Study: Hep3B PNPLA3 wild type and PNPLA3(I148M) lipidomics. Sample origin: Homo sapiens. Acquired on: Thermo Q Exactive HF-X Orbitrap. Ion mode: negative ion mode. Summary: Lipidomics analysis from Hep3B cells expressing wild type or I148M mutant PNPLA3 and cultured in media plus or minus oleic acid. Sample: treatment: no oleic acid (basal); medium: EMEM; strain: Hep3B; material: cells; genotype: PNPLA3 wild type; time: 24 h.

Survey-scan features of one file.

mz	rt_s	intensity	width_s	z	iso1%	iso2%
556.501	1237	1.3e5	24	-	-	-
581.527	1237	8.6e4	24	-	-	-
958.879	1237	6.3e4	4	-	-	-
724.873	1237	4.7e4	7	-	-	-
610.561	1237	4.4e4	20	-	-	-
280.898	1237	4.2e4	20	-	-	-
444.891	1237	4.1e4	21	-	-	-
326.188	1237	3.6e4	5	-	-	-
588.898	1238	1.7e5	20	-	-	-
731.623	1238	1.1e5	24	-	-	-
932.863	1238	7.5e4	5	-	-	-
296.893	1238	7.0e4	22	-	-	-
572.924	1238	4.8e4	19	-	-	-
472.917	1238	4.4e4	7	-	-	-
436.877	1238	3.8e4	21	-	-	-
364.879	1238	3.6e4	13	-	-	-
392.956	1239	4.5e4	9	-	-	-
383.353	1239	4.3e4	28	-	-	-
761.605	1239	4.3e4	38	-	-	-
757.646	1239	3.9e4	24	-	-	-
249.205	1239	3.8e4	9	-	-	-
297.059	1239	3.7e4	21	-	-	-
679.661	1239	3.7e4	35	-	-	-
249.034	1240	1.9e5	7	-	-	-
214.417	1240	5.2e4	11	-	-	-
248.713	1240	4.8e4	4	-	-	-
329.233	1240	4.7e4	14	-	-	-
269.212	1240	3.7e4	31	-	-	-
394.892	1240	3.6e4	5	-	-	-
362.941	1241	1.2e5	15	-	-	-
248.884	1241	1.0e5	4	-	-	-
248.936	1241	7.8e4	3	-	-	-
371.901	1241	6.5e4	9	-	-	-
954.786	1241	5.0e4	5	-	-	-
330.993	1241	4.7e4	7	-	-	-
362.875	1241	3.9e4	11	-	-	-
210.999	1241	3.8e4	9	-	-	-
429.151	1242	6.1e4	11	-	-	-
953.782	1242	4.5e4	8	-	-	-
207.102	1242	3.7e4	10	-	-	-
239.903	1242	3.6e4	20	-	-	-
929.781	1243	2.3e5	4	1	63	22
893.737	1243	4.7e4	5	1	74	62
927.767	1243	4.6e4	4	-	-	-
404.929	1244	1.1e5	11	-	-	-
225.007	1244	1.1e5	8	-	-	-
299.026	1244	4.8e4	12	-	-	-
217.000	1244	4.3e4	7	-	-	-
336.941	1244	1.0e5	10	-	-	-
215.005	1244	6.5e4	10	-	-	-
315.254	1244	4.4e4	18	-	-	-
285.909	1244	4.2e4	18	-	-	-
249.978	1245	2.6e5	434	-	-	-
867.721	1245	6.9e4	6	1	43	-
211.097	1245	5.8e4	11	-	-	-
257.052	1245	4.7e4	6	-	-	-
226.966	1246	2.3e5	12	-	-	-
242.176	1246	5.5e4	26	-	-	-
288.936	1247	4.9e4	22	-	-	-
248.884	1249	1.7e5	8	-	-	-
247.820	1249	9.1e4	19	-	-	-
248.980	1249	8.5e4	17	-	-	-
317.951	1249	7.6e4	29	-	-	-
328.980	1249	5.1e4	18	-	-	-
356.144	1249	3.9e4	4	-	-	-
249.029	1250	1.9e5	8	-	-	-
204.970	1250	1.6e5	16	-	-	-
332.922	1250	1.3e5	16	-	-	-
248.975	1250	1.3e5	15	-	-	-
248.941	1250	1.0e5	16	-	-	-
430.069	1250	9.7e4	24	-	-	-
250.109	1250	8.9e4	20	-	-	-
348.954	1250	8.6e4	15	-	-	-
248.988	1250	8.5e4	11	-	-	-
248.936	1250	7.3e4	6	-	-	-
248.927	1250	5.9e4	13	-	-	-
298.957	1250	4.1e4	31	-	-	-
387.102	1250	3.9e4	12	-	-	-
286.027	1251	1.8e5	40	-	-	-
368.889	1251	6.7e4	5	-	-	-
265.951	1251	5.1e4	8	-	-	-
240.928	1251	4.9e4	14	-	-	-
645.150	1251	4.2e4	40	-	-	-
300.902	1251	3.7e4	13	-	-	-
306.919	1251	2.0e5	14	-	-	-
446.906	1251	1.9e5	14	-	-	-
649.650	1251	1.3e5	99	1	59	-
436.949	1251	1.1e5	21	-	-	-
582.881	1251	8.2e4	15	-	-	-
333.938	1251	8.0e4	15	-	-	-
308.916	1251	5.9e4	15	-	-	-
668.627	1251	5.6e4	23	-	-	-
444.891	1251	5.1e4	18	-	-	-
392.956	1251	4.9e4	14	-	-	-
439.888	1251	4.1e4	13	-	-	-
249.971	1251	3.7e4	6	-	-	-
583.530	1252	2.5e5	24	-	-	-
656.885	1252	2.3e5	20	-	-	-
536.884	1252	2.0e5	21	-	-	-
296.893	1252	9.2e4	15	-	-	-
214.421	1252	9.2e4	15	-	-	-
606.947	1252	6.5e4	20	-	-	-
1007.897	1252	3.8e4	20	-	-	-
442.894	1253	1.0e5	21	-	-	-
715.613	1253	6.2e4	20	-	-	-
407.169	1253	5.8e4	32	-	-	-
367.961	1253	5.4e4	15	-	-	-
401.925	1253	5.3e4	23	-	-	-
624.868	1253	5.0e4	13	-	-	-
646.856	1253	4.7e4	16	-	-	-
724.873	1254	5.0e4	17	-	-	-
324.968	1254	4.1e4	6	-	-	-
443.062	1254	4.1e4	15	-	-	-
248.984	1255	7.1e4	9	-	-	-
578.869	1255	6.1e4	19	-	-	-
636.638	1255	6.1e4	64	-	-	-
273.981	1255	5.7e4	21	-	-	-
352.988	1255	5.2e4	14	-	-	-
566.903	1255	4.3e4	17	-	-	-
505.940	1255	4.3e4	18	-	-	-
692.856	1255	3.7e4	16	-	-	-
588.898	1256	2.0e5	19	-	-	-
932.865	1256	6.0e4	5	1	74	-
488.893	1256	4.5e4	13	-	-	-
526.855	1256	3.8e4	18	-	-	-
612.564	1257	7.4e4	25	-	-	-
556.880	1257	5.8e4	16	-	-	-
410.951	1257	5.6e4	18	-	-	-
597.546	1258	5.7e4	26	-	-	-
430.928	1258	5.5e4	15	-	-	-
464.955	1258	5.0e4	14	-	-	-
554.933	1258	3.7e4	12	-	-	-
471.387	1258	3.6e4	17	-	-	-
514.893	1259	1.2e5	14	-	-	-
546.927	1259	5.2e4	17	-	-	-
498.917	1259	4.0e4	13	-	-	-
317.965	1259	3.7e4	41	-	-	-
521.913	1260	2.7e5	22	1	29	-
274.977	1260	2.5e5	21	-	-	-
470.972	1260	1.4e5	22	-	-	-
538.959	1260	1.2e5	21	-	-	-
667.624	1260	8.9e4	22	-	-	-
280.898	1260	5.3e4	9	-	-	-
503.936	1260	4.7e4	12	-	-	-
512.879	1260	4.3e4	18	-	-	-
248.890	1260	1.7e5	18	-	-	-
374.907	1260	1.6e5	15	-	-	-
572.924	1260	6.3e4	19	-	-	-
672.859	1260	4.7e4	16	-	-	-
553.502	1260	4.4e4	22	-	-	-
640.912	1260	4.3e4	16	-	-	-
555.499	1261	3.2e5	55	-	-	-
500.439	1261	1.2e5	26	-	-	-
364.879	1261	4.2e4	16	-	-	-
458.868	1261	3.9e4	19	-	-	-
608.607	1261	3.7e4	12	-	-	-
735.582	1262	1.7e5	21	-	-	-
611.562	1262	1.7e5	26	-	-	-
639.593	1262	1.2e5	25	1	50	-
510.881	1262	9.3e4	21	-	-	-
569.514	1262	6.5e4	27	-	-	-
529.471	1262	3.9e4	21	-	-	-
958.881	1263	1.2e5	4	1	63	-
737.581	1263	7.7e4	12	1	49	-
674.934	1263	5.4e4	17	-	-	-
297.059	1263	4.3e4	26	-	-	-
839.619	1263	3.9e4	6	-	-	-
594.843	1263	3.6e4	13	-	-	-
792.860	1264	4.5e4	14	-	-	-
462.322	1264	4.0e4	16	-	-	-
797.602	1265	2.2e5	7	1	51	15
793.629	1265	1.2e5	8	1	47	-
762.602	1265	1.1e5	13	1	49	-
719.586	1265	6.5e4	20	1	52	-
769.571	1265	4.3e4	4	-	-	-
329.233	1265	4.2e4	13	-	-	-
736.585	1266	9.9e4	20	-	-	-
859.588	1266	9.5e4	7	1	70	34
843.593	1266	4.8e4	8	-	-	-
757.646	1266	3.8e4	18	-	-	-
625.577	1266	3.7e4	8	-	-	-
499.435	1267	2.6e5	57	-	-	-
584.533	1267	9.8e4	28	-	-	-
604.872	1267	7.1e4	18	-	-	-
582.531	1267	4.3e4	20	-	-	-
650.868	1267	4.0e4	17	-	-	-
541.484	1268	8.4e4	21	-	-	-
695.655	1268	6.7e4	24	-	-	-
469.913	1268	5.0e4	19	-	-	-
460.943	1268	4.8e4	11	-	-	-
932.865	1268	1.3e5	5	1	55	-
556.501	1268	1.3e5	25	-	-	-
468.896	1268	1.1e5	7	-	-	-
513.452	1268	9.0e4	56	-	-	-
453.926	1268	4.3e4	4	-	-	-
280.966	1268	4.1e4	36	-	-	-
770.961	1268	4.0e4	52	-	-	-
482.336	1268	3.9e4	32	-	-	-
332.922	1269	1.3e5	14	-	-	-
214.421	1269	9.7e4	9	-	-	-
960.894	1269	5.8e4	11	-	-	-
248.932	1269	5.7e4	21	-	-	-
240.928	1269	4.7e4	17	-	-	-
249.034	1270	2.1e5	4	-	-	-
267.010	1270	1.8e5	15	-	-	-
248.945	1271	2.5e5	17	-	-	-
248.889	1271	1.9e5	4	-	-	-
362.941	1271	1.2e5	12	-	-	-
250.109	1271	1.0e5	5	-	-	-
247.820	1271	9.6e4	5	-	-	-
303.913	1271	6.0e4	12	-	-	-
664.670	1271	5.6e4	59	-	-	-
248.926	1271	5.3e4	16	-	-	-
265.938	1271	4.8e4	9	-	-	-
257.052	1271	3.6e4	9	-	-	-
931.798	1272	1.8e5	5	1	74	25
266.932	1272	7.2e4	11	-	-	-
375.067	1272	3.9e4	8	-	-	-
251.092	1272	3.8e4	27	-	-	-
402.885	1272	3.7e4	9	-	-	-
361.163	1272	3.7e4	12	-	-	-
226.966	1273	1.9e5	11	-	-	-
429.150	1273	6.3e4	11	-	-	-
359.071	1274	8.7e4	14	-	-	-
336.942	1274	7.2e4	7	-	-	-
248.988	1274	6.4e4	4	-	-	-
225.007	1274	5.7e4	8	-	-	-
210.999	1274	3.6e4	15	-	-	-
249.030	1275	1.8e5	9	-	-	-
404.929	1275	7.3e4	10	-	-	-
225.897	1275	3.8e4	19	-	-	-
879.767	1275	1.9e5	4	1	57	17
317.951	1275	7.7e4	13	-	-	-
357.011	1275	6.1e4	12	-	-	-
506.982	1275	3.8e4	49	-	-	-
248.885	1276	1.8e5	9	-	-	-
248.931	1276	6.4e4	8	-	-	-
439.888	1276	4.1e4	18	-	-	-
460.118	1276	3.7e4	23	-	-	-
302.832	1276	3.6e4	22	-	-	-
378.918	1277	3.1e5	15	-	-	-
334.997	1277	2.0e5	14	-	-	-
248.980	1277	9.0e4	16	-	-	-
373.049	1277	6.5e4	13	-	-	-
324.968	1277	4.6e4	13	-	-	-
400.909	1278	1.6e5	10	-	-	-
468.897	1278	1.5e5	6	-	-	-
374.906	1278	1.5e5	9	-	-	-
514.893	1278	1.0e5	9	-	-	-
333.938	1278	7.3e4	7	-	-	-
401.925	1278	6.7e4	28	-	-	-
248.936	1278	6.6e4	13	-	-	-
396.967	1278	5.0e4	9	-	-	-
356.144	1278	4.3e4	14	-	-	-
498.916	1278	4.1e4	11	-	-	-
582.880	1279	7.1e4	9	-	-	-
206.942	1279	5.6e4	33	-	-	-
532.942	1279	4.3e4	5	-	-	-
504.865	1279	3.6e4	11	-	-	-
249.036	1280	1.4e5	5	-	-	-
578.869	1280	8.3e4	27	-	-	-
604.872	1280	6.4e4	26	-	-	-
556.881	1280	5.7e4	11	-	-	-
960.896	1280	4.1e4	5	-	-	-
724.873	1282	5.7e4	25	-	-	-
723.686	1284	5.1e4	26	1	57	-
793.629	1284	1.3e5	12	1	57	-
1095.853	1284	4.4e4	19	1	58	-
714.844	1284	4.2e4	22	-	-	-
797.602	1285	2.3e5	19	1	55	-
859.587	1285	1.1e5	13	1	72	30
742.632	1285	5.2e4	9	-	-	-
777.633	1285	4.5e4	18	-	-	-
839.619	1285	4.1e4	12	-	-	-
769.571	1285	4.0e4	19	-	-	-
657.474	1285	3.8e4	25	-	-	-
843.592	1286	5.0e4	22	1	80	-
330.036	1286	4.6e4	24	-	-	-
248.936	1286	3.9e4	8	-	-	-
473.282	1288	5.7e4	23	-	-	-
792.860	1288	5.4e4	21	-	-	-
735.582	1289	2.3e5	26	1	47	36
762.601	1289	1.2e5	25	1	58	-
719.586	1289	6.8e4	25	-	-	-
672.859	1289	5.9e4	26	-	-	-
685.588	1290	3.6e4	24	-	-	-
214.423	1291	6.9e4	19	-	-	-
241.996	1291	6.9e4	7	-	-	-
539.505	1291	4.5e4	35	-	-	-
458.391	1291	3.7e4	7	-	-	-
280.898	1291	4.9e4	27	-	-	-
571.476	1291	4.2e4	9	-	-	-
758.650	1291	3.7e4	11	-	-	-
482.336	1291	3.7e4	22	-	-	-
294.950	1292	3.0e5	27	1	14	-
663.666	1292	1.1e5	53	-	-	-
960.896	1292	1.0e5	5	1	81	43
606.947	1292	8.8e4	26	-	-	-
386.940	1292	7.9e4	17	-	-	-
740.847	1292	3.6e4	21	-	-	-
646.856	1293	5.4e4	25	-	-	-
566.902	1293	4.3e4	24	-	-	-
248.941	1295	5.6e4	11	-	-	-
248.932	1295	5.6e4	12	-	-	-
537.901	1295	4.5e4	15	-	-	-
716.616	1295	3.8e4	23	-	-	-
536.884	1296	1.9e5	27	-	-	-
640.911	1296	4.7e4	23	-	-	-
528.931	1296	3.9e4	25	-	-	-
410.951	1297	6.6e4	22	-	-	-
469.913	1297	5.6e4	19	-	-	-
364.879	1297	5.3e4	24	-	-	-
352.988	1297	5.1e4	13	-	-	-
742.922	1297	4.2e4	22	-	-	-
649.510	1297	4.1e4	20	-	-	-
269.212	1297	3.9e4	39	-	-	-
249.032	1298	1.5e5	12	-	-	-
510.881	1298	8.9e4	28	-	-	-
674.934	1298	6.8e4	25	-	-	-
546.926	1298	5.3e4	9	-	-	-
494.908	1298	3.7e4	9	-	-	-
526.855	1298	3.7e4	19	-	-	-
656.885	1299	2.2e5	26	-	-	-
442.894	1299	1.4e5	28	-	-	-
436.949	1299	1.0e5	29	-	-	-
248.976	1299	8.9e4	11	-	-	-
497.439	1299	4.6e4	17	-	-	-
274.977	1299	2.3e5	25	-	-	-
538.959	1299	1.2e5	28	-	-	-
485.420	1299	9.8e4	28	-	-	-
572.924	1299	7.7e4	25	-	-	-
273.980	1299	6.7e4	23	-	-	-
297.059	1299	5.1e4	13	-	-	-
554.933	1299	3.9e4	13	-	-	-
621.475	1299	3.8e4	24	-	-	-
542.486	1299	3.7e4	24	-	-	-
296.893	1300	7.1e4	28	-	-	-
248.936	1300	6.1e4	4	-	-	-
248.888	1301	1.5e5	4	-	-	-
249.036	1301	1.0e5	4	-	-	-
715.613	1301	6.8e4	25	-	-	-
249.027	1301	5.9e4	4	-	-	-
392.956	1301	4.8e4	17	-	-	-
460.943	1301	4.7e4	14	-	-	-
376.904	1301	4.3e4	18	-	-	-
512.879	1301	3.8e4	15	-	-	-
214.419	1302	7.1e4	11	-	-	-
203.928	1302	5.3e4	22	-	-	-
439.888	1303	3.6e4	11	-	-	-
907.797	1304	1.7e5	4	1	52	-
1554.224	1304	4.3e4	8	1	113	-
362.941	1305	8.1e4	13	-	-	-
404.929	1305	4.8e4	16	-	-	-
225.007	1305	4.1e4	10	-	-	-
332.922	1307	1.4e5	19	-	-	-
775.791	1307	5.0e4	39	-	-	-
371.901	1307	4.5e4	20	-	-	-
551.541	1307	1.6e5	21	-	-	-
677.682	1307	1.6e5	13	1	49	-
594.591	1307	5.6e4	26	-	-	-
469.426	1307	4.5e4	14	-	-	-
615.503	1307	4.4e4	25	-	-	-
402.984	1308	2.0e5	28	-	-	-
705.713	1308	1.6e5	14	-	-	-
524.513	1308	8.1e4	20	-	-	-
218.878	1308	7.8e4	12	-	-	-
720.732	1308	7.2e4	10	-	-	-
789.807	1308	6.1e4	20	-	-	-
692.701	1308	5.8e4	19	1	30	-
608.607	1308	5.4e4	13	-	-	-
398.372	1308	5.3e4	16	-	-	-
739.718	1308	5.3e4	14	-	-	-
486.003	1308	4.8e4	16	-	-	-
758.649	1308	4.4e4	9	-	-	-
368.889	1308	3.9e4	32	-	-	-
656.885	1309	1.5e5	4	-	-	-
455.411	1309	8.7e4	18	-	-	-
435.894	1309	6.8e4	35	-	-	-
582.881	1309	5.9e4	17	-	-	-
747.760	1309	5.4e4	32	-	-	-
762.779	1309	4.4e4	26	-	-	-
488.893	1309	4.2e4	25	-	-	-
763.754	1309	4.1e4	9	-	-	-
248.985	1309	3.9e4	4	-	-	-
444.891	1310	5.1e4	17	-	-	-
817.838	1310	4.4e4	14	-	-	-
240.928	1310	4.0e4	28	-	-	-
458.868	1310	3.7e4	20	-	-	-
397.369	1311	1.7e5	224	-	-	-
483.442	1311	9.6e4	26	1	41	-
496.482	1311	9.5e4	23	-	-	-
498.153	1311	9.3e4	15	-	-	-
308.916	1311	5.7e4	25	-	-	-
329.233	1311	5.0e4	63	-	-	-
673.481	1311	4.1e4	12	-	-	-
569.496	1311	3.8e4	13	-	-	-
467.447	1312	3.3e5	199	1	35	-
453.431	1312	3.0e5	198	1	36	-
537.525	1312	2.1e5	15	1	41	-
691.697	1312	1.3e5	14	-	-	-
